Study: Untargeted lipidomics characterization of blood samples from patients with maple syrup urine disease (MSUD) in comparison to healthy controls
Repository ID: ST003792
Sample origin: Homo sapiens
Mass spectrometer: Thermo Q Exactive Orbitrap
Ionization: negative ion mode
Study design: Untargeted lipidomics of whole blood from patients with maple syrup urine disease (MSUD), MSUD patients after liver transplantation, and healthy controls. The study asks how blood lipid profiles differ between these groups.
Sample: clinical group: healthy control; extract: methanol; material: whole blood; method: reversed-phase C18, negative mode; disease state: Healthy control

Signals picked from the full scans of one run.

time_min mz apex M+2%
3.82 338.2399 3.0e4 -
3.82 267.1439 3.0e4 -
3.83 887.7340 2.2e5 -
3.83 966.7390 1.6e5 -
3.83 1165.9051 9.9e4 -
3.83 792.5304 7.6e4 -
3.83 905.6591 3.5e4 -
3.84 968.8649 1.6e5 -
3.84 942.8486 1.4e5 -
3.84 989.7816 1.0e5 -
3.84 1179.9200 9.6e4 -
3.84 1191.9192 6.9e4 -
3.84 992.8649 5.1e4 -
3.84 229.0715 3.3e4 -
3.86 968.7537 1.3e5 -
3.86 273.1347 6.8e4 -
3.86 956.8657 5.9e4 -
3.86 150.0008 5.7e4 -
3.86 317.1607 4.3e4 -
3.86 285.1346 4.3e4 -
3.86 171.0264 4.1e4 -
3.86 231.1234 4.0e4 -
3.86 285.1710 3.2e4 -
3.87 221.0815 7.5e4 -
3.87 991.7963 7.0e4 -
3.87 227.1285 6.9e4 -
3.87 927.7658 6.1e4 -
3.87 227.1650 5.4e4 -
3.87 445.2399 3.3e4 -
3.87 215.1648 3.2e4 -
3.88 944.8646 2.3e5 -
3.88 1167.9197 1.1e5 -
3.88 1181.9345 1.1e5 -
3.88 1195.9507 8.8e4 -
3.88 443.2423 8.1e4 -
3.88 1193.9359 7.7e4 -
3.88 1207.9495 5.8e4 -
3.88 215.1284 5.2e4 -
3.88 285.2073 4.8e4 -
3.88 315.1452 4.7e4 -
3.88 470.2614 4.1e4 -
3.88 301.1660 4.1e4 -
3.88 187.1332 3.9e4 -
3.88 283.0289 3.7e4 -
3.88 315.2542 3.2e4 -
3.88 283.2802 3.1e4 -
3.88 203.0554 3.0e4 -
3.89 263.9499 1.4e5 -
3.89 1136.8980 1.3e5 -
3.89 173.0810 1.3e5 -
3.89 467.2867 1.1e5 -
3.89 163.8393 1.0e5 -
3.89 315.1813 8.3e4 -
3.89 213.0765 7.8e4 -
3.89 273.0981 7.7e4 -
3.89 185.0811 7.4e4 -
3.89 257.1758 7.1e4 -
3.89 905.7370 7.1e4 -
3.89 243.1600 6.5e4 -
3.89 407.2658 6.3e4 -
3.89 281.1246 5.2e4 -
3.89 255.2462 4.6e4 -
3.89 331.1764 4.0e4 -
3.89 259.0821 4.0e4 -
3.89 585.3653 3.9e4 -
3.89 247.1186 3.8e4 -
3.89 268.1558 3.6e4 -
3.89 261.1344 3.6e4 -
3.89 297.1352 3.4e4 -
3.89 233.1028 3.3e4 -
3.89 844.5613 3.3e4 -
3.89 128.0340 3.2e4 -
3.89 275.1141 3.0e4 -
3.89 168.8311 2.9e4 -
3.90 287.9944 2.4e5 -
3.90 239.0775 2.3e5 -
3.90 201.0762 2.1e5 -
3.90 215.0920 2.0e5 -
3.90 171.1381 2.0e5 -
3.90 967.7950 1.8e5 27
3.90 213.1492 1.8e5 -
3.90 173.0446 1.8e5 -
3.90 143.0702 1.6e5 -
3.90 337.2364 1.6e5 -
3.90 162.8414 1.5e5 -
3.90 257.1031 1.4e5 -
3.90 164.8387 1.4e5 -
3.90 245.1029 1.4e5 -
3.90 187.0604 1.4e5 -
3.90 231.0871 1.4e5 -
3.90 159.0652 1.3e5 -
3.90 212.1287 1.3e5 -
3.90 288.0307 1.2e5 -
3.90 242.1760 1.2e5 -
3.90 365.1643 9.9e4 -
3.90 145.0495 9.6e4 -
3.90 201.1126 9.0e4 -
3.90 241.1081 8.5e4 -
3.90 403.0003 8.2e4 -
3.90 929.7793 8.0e4 -
3.90 168.9884 7.8e4 -
3.90 157.0496 7.6e4 -
3.90 227.0923 7.4e4 -
3.90 210.9309 7.1e4 -
3.90 199.0969 6.9e4 -
3.90 229.1443 6.9e4 -
3.90 243.1237 6.9e4 -
3.90 166.8343 6.8e4 -
3.90 257.1393 6.8e4 -
3.90 307.1945 6.7e4 -
3.90 211.9287 6.4e4 -
3.90 217.1077 6.4e4 -
3.90 229.1079 6.3e4 -
3.90 271.1188 6.3e4 -
3.90 143.0337 6.2e4 -
3.90 271.2279 6.1e4 -
3.90 221.1213 6.1e4 -
3.90 166.0864 6.0e4 -
3.90 287.1139 6.0e4 -
3.90 327.2544 5.9e4 -
3.90 169.0860 5.7e4 -
3.90 211.1335 5.4e4 -
3.90 275.0546 5.2e4 -
3.90 243.0874 5.1e4 -
3.90 226.1446 5.0e4 -
3.90 245.1393 4.9e4 -
3.90 970.7693 4.8e4 -
3.90 301.1295 4.8e4 -
3.90 219.0870 4.7e4 -
3.90 236.9920 4.6e4 -
3.90 213.1128 4.6e4 -
3.90 287.1503 4.6e4 -
3.90 183.0654 4.6e4 -
3.90 371.2443 4.4e4 -
3.90 255.1240 4.4e4 -
3.90 167.8333 4.2e4 -
3.90 299.2592 4.0e4 -
3.90 255.0875 3.9e4 -
3.90 261.0981 3.9e4 -
3.90 431.1945 3.8e4 -
3.90 141.0520 3.7e4 -
3.90 431.2286 3.7e4 -
3.90 347.1349 3.6e4 -
3.90 169.0497 3.6e4 -
3.90 317.1245 3.5e4 -
3.90 155.0703 3.5e4 -
3.90 189.0761 3.3e4 -
3.90 325.2012 3.3e4 -
3.90 329.1970 3.2e4 -
3.90 259.1553 3.0e4 -
3.91 187.0968 1.7e5 -
3.91 867.7223 1.6e5 37
3.91 891.7658 1.1e5 -
3.91 165.8364 1.1e5 -
3.91 239.0959 1.1e5 -
3.91 267.1716 1.1e5 -
3.91 259.1187 9.6e4 -
3.91 255.1969 8.2e4 -
3.91 903.7668 6.7e4 -
3.91 145.0858 6.2e4 -
3.91 203.0918 6.0e4 -
3.91 299.0990 5.7e4 -
3.91 343.2122 5.6e4 -
3.91 173.1174 5.5e4 -
3.91 345.1558 5.4e4 -
3.91 958.8810 5.3e4 -
3.91 153.0910 4.8e4 -
3.91 171.0654 4.7e4 -
3.91 331.1403 4.7e4 -
3.91 329.1605 4.4e4 -
3.91 261.0670 4.4e4 -
3.91 265.9469 4.3e4 -
3.91 211.0972 4.1e4 -
3.91 199.0607 4.0e4 -
3.91 289.1292 4.0e4 -
3.91 375.1665 3.7e4 -
3.91 355.2858 3.6e4 -
3.91 443.3016 3.1e4 -
3.92 257.2398 1.2e5 -
3.92 183.1019 6.1e4 -
3.92 132.8666 4.3e4 -
3.92 816.5338 3.7e4 -
3.92 137.0262 3.7e4 -
3.92 241.1444 3.7e4 -
3.92 325.3111 2.9e4 -
3.92 674.1838 2.2e5 -
3.92 946.8792 1.1e5 -
3.92 1183.9500 1.0e5 -
3.92 1197.9655 9.5e4 -
3.92 1169.9353 9.5e4 47
3.92 417.2114 6.2e4 -
3.92 255.2218 5.5e4 -
3.92 194.0486 5.3e4 -
3.92 225.1131 4.8e4 -
3.92 1223.9823 4.4e4 -
3.92 401.3022 4.3e4 -
3.92 281.1871 4.1e4 -
3.92 441.2526 4.0e4 -
3.92 297.2798 3.9e4 -
3.92 303.1448 3.6e4 -
